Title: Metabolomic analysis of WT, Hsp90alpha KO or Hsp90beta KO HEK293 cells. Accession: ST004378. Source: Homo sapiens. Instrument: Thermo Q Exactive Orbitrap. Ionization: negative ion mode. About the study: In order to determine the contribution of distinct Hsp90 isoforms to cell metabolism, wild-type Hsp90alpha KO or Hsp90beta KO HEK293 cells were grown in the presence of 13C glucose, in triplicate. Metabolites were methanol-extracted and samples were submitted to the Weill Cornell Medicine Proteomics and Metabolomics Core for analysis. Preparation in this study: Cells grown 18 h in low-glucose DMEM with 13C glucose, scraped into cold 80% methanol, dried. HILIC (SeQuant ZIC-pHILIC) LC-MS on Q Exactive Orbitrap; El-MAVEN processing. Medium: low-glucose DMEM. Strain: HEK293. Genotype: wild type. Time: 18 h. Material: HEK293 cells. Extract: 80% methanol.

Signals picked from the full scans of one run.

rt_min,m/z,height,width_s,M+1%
12.01,192.018,7.3e6,12,4
12.03,211.026,9.7e5,11,-
12.03,120.981,9.2e5,12,-
12.03,843.154,8.6e5,10,23
12.03,289.995,6.5e5,11,-
12.03,156.030,5.4e5,23,-
12.03,326.039,3.8e5,12,-
12.05,323.029,1.8e6,12,12
12.05,328.045,1.3e6,12,10
12.05,101.024,7.9e5,11,-
12.05,232.010,5.3e5,14,-
12.05,131.035,4.5e5,28,-
12.07,112.052,4.2e5,14,-
12.09,429.032,8.9e5,13,-
12.09,637.064,7.7e5,11,16
12.09,203.067,6.7e5,14,10
12.11,426.022,1.2e7,13,12
12.11,431.039,2.8e6,14,15
12.11,333.059,6.9e5,11,13
12.11,430.036,4.5e5,14,-
12.13,606.077,1.2e7,10,20
12.13,611.096,3.0e6,10,-
12.13,612.100,2.5e6,10,23
12.13,609.087,1.2e6,11,51
12.13,519.041,1.1e6,6,9
12.13,617.117,9.7e5,10,18
12.13,305.042,6.6e5,11,20
12.13,305.544,5.6e5,11,23
12.13,617.023,4.8e5,6,-
12.15,302.533,2.5e6,12,20
12.15,172.001,5.9e5,10,-
12.15,389.133,5.0e5,11,-
12.15,421.006,4.2e5,7,-
12.15,98.974,3.9e5,4,-
12.17,308.005,4.2e6,10,5
12.17,132.946,1.8e6,4,-
12.17,503.959,9.9e5,8,-
12.17,523.999,9.4e5,8,13
12.17,194.013,8.1e5,11,-
12.17,269.978,6.5e5,6,-
12.19,405.982,3.0e6,11,5
12.19,129.056,8.6e5,60,10
12.19,87.009,7.3e5,231,-
12.19,319.037,4.8e5,13,-
12.21,402.995,1.4e6,11,11
12.21,408.012,3.8e5,11,-
12.23,158.925,1.2e6,6,-
12.23,191.020,7.8e5,18,-
12.23,73.029,4.0e5,58,-
12.23,143.108,3.9e5,423,-
12.25,147.030,1.8e6,14,9
12.27,96.970,2.2e8,6,0
12.27,117.019,7.1e6,14,6
12.27,134.943,1.8e6,8,-
12.27,189.052,6.9e5,14,-
12.29,194.946,2.8e8,18,0
12.29,176.936,8.9e7,18,0
12.29,292.923,8.0e7,18,1
12.29,78.959,1.2e7,8,-
12.29,390.900,9.1e6,24,1
12.29,132.946,5.4e6,17,-
12.29,89.024,3.2e6,10,-
12.29,488.877,2.4e6,33,-
12.29,158.925,1.5e6,12,-
12.29,156.991,1.5e6,18,-
12.29,586.857,1.0e6,34,-
12.29,684.840,5.2e5,31,-
12.31,96.970,2.1e8,12,0
12.33,112.040,1.0e6,21,6
12.33,176.929,7.0e5,14,-
12.33,287.995,6.5e5,16,7
12.33,167.997,4.4e5,13,-
12.35,128.035,5.9e6,23,-
12.35,216.928,7.4e5,57,-
12.35,174.947,5.4e5,36,-
12.37,138.020,4.0e6,13,-
12.37,190.018,1.0e6,17,-
12.37,115.050,3.9e5,15,-
12.41,96.970,1.6e8,14,-
12.43,89.024,3.4e6,73,-
12.45,138.020,4.1e6,6,-
12.45,414.846,1.1e6,36,-
12.45,96.973,1.0e6,11,-
12.52,88.004,9.0e5,335,-
12.52,194.939,7.1e5,12,-
12.54,112.999,5.9e5,323,-
12.54,87.009,5.9e5,12,-
12.56,512.823,1.5e6,41,-
12.56,259.022,4.2e5,22,-
12.58,138.020,4.2e6,6,-
12.60,119.035,6.6e6,316,-
12.60,78.959,4.3e6,16,-
12.60,145.014,3.1e6,5,-
12.62,363.020,4.0e5,24,-
12.64,196.895,1.7e6,32,-
12.64,177.040,1.7e6,66,-
12.64,265.043,6.3e5,21,-
12.66,241.060,4.5e5,30,-
12.66,194.956,4.4e5,15,-
12.70,133.014,4.0e5,5,-
12.72,155.002,3.9e5,9,-
12.74,145.014,1.2e7,15,9
12.74,101.024,1.9e6,25,11
12.76,242.991,7.5e5,14,9
12.76,510.859,5.5e5,34,-
12.81,96.970,3.3e7,19,-
12.81,87.009,6.1e5,11,-
12.83,412.882,1.6e6,42,-
12.83,155.002,3.8e5,6,-
12.85,314.905,1.2e6,53,-
12.85,118.051,4.8e5,247,-
12.85,289.033,4.0e5,16,12
12.89,138.020,4.1e6,28,-
12.91,134.018,2.9e6,6,-
12.91,314.119,2.2e6,14,10
12.91,412.096,1.2e6,14,9
12.91,308.099,9.7e5,14,15
12.93,184.002,9.2e5,16,6
12.93,406.076,5.3e5,14,17
12.95,155.002,3.9e5,9,-
12.97,87.009,6.5e5,10,-
12.99,133.009,4.0e5,10,-
13.01,230.991,1.0e6,16,9
13.04,133.014,5.5e7,16,9
13.04,136.024,1.8e6,16,7
13.06,266.968,8.4e5,12,5
13.06,172.001,4.4e5,15,-
13.08,168.991,2.3e6,15,4
13.08,101.024,8.9e5,270,-
13.10,78.959,1.2e6,8,-
13.12,115.004,2.7e6,24,9
13.22,505.988,1.3e7,20,13
13.22,571.070,3.0e6,16,20
13.22,511.005,2.8e6,20,-
13.22,576.087,2.2e6,16,11
13.22,573.077,1.0e6,15,-
13.22,217.003,8.8e5,25,9
13.22,574.081,7.9e5,16,-
13.22,431.039,6.1e5,17,15
13.22,259.022,5.6e5,17,10
13.22,568.060,5.6e5,16,48
13.22,575.084,5.1e5,15,-
13.24,128.035,4.7e6,21,-
13.24,426.022,2.6e6,19,13
13.24,78.959,1.5e6,14,-
13.24,570.067,1.2e6,15,-
13.24,565.050,1.1e6,16,22
13.24,263.475,1.1e6,17,25
13.24,508.999,9.7e5,20,46
13.24,130.087,9.1e5,266,-
13.24,265.043,9.1e5,15,-
13.24,603.969,8.6e5,25,-
13.24,293.486,7.0e5,19,12
13.24,252.491,5.8e5,17,10
13.28,512.009,4.9e5,19,-
13.32,134.047,5.3e5,39,10
13.43,405.002,2.2e6,15,-
13.43,406.005,1.9e6,15,-
13.43,175.036,1.0e6,5,-
13.45,402.995,7.2e6,15,14
13.45,408.012,6.1e6,15,11
13.45,138.020,4.1e6,21,-
13.45,500.972,1.0e6,15,14
13.45,407.008,8.6e5,16,-
13.51,338.067,9.2e5,25,-
13.53,129.056,7.9e5,270,-
13.55,175.036,3.1e6,13,10
13.55,132.030,1.0e6,14,8
13.57,273.013,5.4e5,13,9
13.60,155.002,4.2e5,88,-
13.62,89.025,3.0e6,8,-
13.66,275.010,5.6e5,15,-
13.68,138.020,4.1e6,17,-
13.70,402.011,1.6e6,16,9
13.70,407.028,5.1e5,15,9
13.72,305.069,1.1e7,14,25
13.72,611.150,8.4e6,15,25
13.72,709.131,1.1e6,18,27
13.72,306.067,6.5e5,14,38
13.78,177.040,1.6e6,11,-
13.82,246.062,1.2e6,23,15
13.85,187.996,2.6e6,15,-
13.85,184.986,1.6e6,15,7
13.85,156.982,4.3e5,13,-
13.87,285.973,5.7e5,14,-
13.89,89.025,2.9e6,6,-
13.91,96.970,6.0e6,15,-
13.91,138.020,4.0e6,10,-
13.91,176.936,9.6e5,26,-
13.93,112.986,1.9e6,33,-
13.93,177.040,1.7e6,29,-
13.95,195.008,1.1e6,14,4
13.95,492.087,5.5e5,14,13
14.01,128.035,4.1e6,5,-
14.01,285.073,1.3e6,14,11
14.01,275.089,4.7e5,14,13
14.04,303.083,8.3e6,14,12
14.04,401.060,6.3e6,14,12
14.04,345.009,4.6e5,27,-
14.08,138.020,4.1e6,22,-
